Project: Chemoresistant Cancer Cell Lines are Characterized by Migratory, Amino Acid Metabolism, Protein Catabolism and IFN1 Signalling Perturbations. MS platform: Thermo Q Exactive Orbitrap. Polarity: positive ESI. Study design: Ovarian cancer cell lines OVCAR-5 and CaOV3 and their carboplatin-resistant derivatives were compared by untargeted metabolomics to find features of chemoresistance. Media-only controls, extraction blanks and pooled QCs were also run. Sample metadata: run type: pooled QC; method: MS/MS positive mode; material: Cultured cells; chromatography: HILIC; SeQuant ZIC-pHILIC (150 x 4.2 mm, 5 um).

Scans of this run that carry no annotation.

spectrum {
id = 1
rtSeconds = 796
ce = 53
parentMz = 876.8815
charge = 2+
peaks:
129.1018=0.24
175.1072=0.28
212.0951=1.00
227.0657=0.27
289.1502=0.20
357.1410=0.23
454.1953=0.29
468.1385=0.14
486.1464=0.15
504.1609=0.31
519.2416=0.23
573.2736=0.11
686.3435=0.13
1217.4999=0.16
1232.5797=0.44
1233.5833=0.31
1318.5579=0.15
1447.5930=0.13
}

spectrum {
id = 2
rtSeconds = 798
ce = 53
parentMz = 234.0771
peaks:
62.9292=0.77
144.9931=0.03
151.8615=0.04
169.8720=0.07
187.8829=0.79
192.8875=0.06
197.8786=0.03
210.8988=1.00
211.9020=0.03
212.8973=0.02
234.0767=0.04
}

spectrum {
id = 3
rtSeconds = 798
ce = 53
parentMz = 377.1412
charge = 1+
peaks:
58.0654=0.07
72.0808=0.03
90.0916=0.02
212.0952=1.00
213.0985=0.08
}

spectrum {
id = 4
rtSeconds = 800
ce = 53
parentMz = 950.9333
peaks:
423.1531=0.31
441.1605=0.55
464.2965=0.34
482.3083=0.36
624.2241=0.44
659.8502=0.34
737.3155=0.23
755.3204=1.00
756.3253=0.47
769.4515=0.23
874.7103=0.26
895.3138=0.26
905.6812=0.59
921.4837=0.40
921.8313=0.30
921.9924=0.43
922.4502=0.29
934.0055=0.31
}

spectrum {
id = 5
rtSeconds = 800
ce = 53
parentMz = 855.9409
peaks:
441.1618=0.43
538.4642=0.40
542.5729=0.39
567.3273=0.37
593.5066=0.35
660.3515=0.58
716.3943=0.58
716.8968=0.68
755.3173=0.67
822.6743=0.50
846.9544=1.00
847.4583=0.46
847.9626=0.41
}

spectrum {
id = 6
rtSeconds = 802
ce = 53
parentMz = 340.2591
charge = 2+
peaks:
55.0545=0.21
82.0652=0.12
83.0855=0.21
100.1122=1.00
111.0442=0.14
128.0708=0.12
182.1540=0.31
209.1650=0.23
210.1490=0.49
213.1779=0.31
227.1753=0.37
276.7277=0.70
277.2294=0.26
326.2800=0.14
331.2538=0.18
340.2592=0.73
343.3062=0.46
452.3597=0.23
}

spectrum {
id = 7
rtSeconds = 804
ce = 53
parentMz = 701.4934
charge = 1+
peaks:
50.0075=0.01
70.0648=0.04
72.0805=0.02
77.9441=0.05
104.1070=0.05
184.0739=0.03
191.7723=0.02
212.0960=0.02
234.0762=0.03
295.9514=0.02
440.7776=0.02
582.7765=0.02
610.0159=0.02
701.4922=1.00
}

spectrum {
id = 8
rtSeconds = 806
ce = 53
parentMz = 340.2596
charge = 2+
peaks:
55.0544=0.13
82.0652=0.12
83.0856=0.21
100.1122=1.00
111.0442=0.13
128.0706=0.11
182.1540=0.32
209.1648=0.21
210.1489=0.57
213.1778=0.24
227.1752=0.32
276.7277=0.77
277.2291=0.30
331.2542=0.22
340.2592=0.74
343.3062=0.45
452.3598=0.28
453.3585=0.11
}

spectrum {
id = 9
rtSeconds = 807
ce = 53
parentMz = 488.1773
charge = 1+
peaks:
64.9273=0.03
70.0651=0.05
72.0807=0.04
74.0962=0.02
86.0965=0.03
92.0568=0.06
98.9844=0.02
104.1071=0.17
112.0734=0.08
129.1023=0.03
138.0549=0.04
144.9930=0.21
186.0188=0.03
204.0877=0.05
212.0959=0.03
234.0768=1.00
235.0796=0.06
258.1096=0.02
}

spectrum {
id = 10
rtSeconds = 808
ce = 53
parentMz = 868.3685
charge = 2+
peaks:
120.0806=0.75
129.1020=0.27
136.0612=0.27
175.1073=0.76
196.1802=0.25
227.0665=0.43
232.1287=0.34
289.1515=0.37
378.1432=0.31
454.1948=0.56
504.1592=0.40
649.8049=0.38
856.7091=0.41
1116.0934=0.41
1232.5859=1.00
1233.5842=0.62
1365.2139=0.45
1700.9819=0.64
}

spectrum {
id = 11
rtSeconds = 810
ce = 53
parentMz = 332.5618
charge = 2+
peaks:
80.0495=0.13
86.0965=0.04
96.0446=0.05
97.0286=0.14
98.9843=0.04
104.1071=0.23
106.0289=0.04
119.0353=0.04
123.0553=1.00
124.0588=0.06
136.0618=0.69
137.0461=0.04
137.0662=0.03
166.0533=0.04
232.0829=0.05
314.0844=0.16
348.0702=0.05
428.0364=0.16
}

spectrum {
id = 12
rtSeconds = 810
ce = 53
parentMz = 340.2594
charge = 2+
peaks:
55.0545=0.12
82.0652=0.12
83.0856=0.20
100.1122=1.00
111.0442=0.16
182.1541=0.33
209.1651=0.25
210.1491=0.58
213.1780=0.30
227.1753=0.38
276.7278=0.75
277.2292=0.33
331.2540=0.19
340.2595=0.78
343.3063=0.49
344.3101=0.13
452.3596=0.26
453.3568=0.12
}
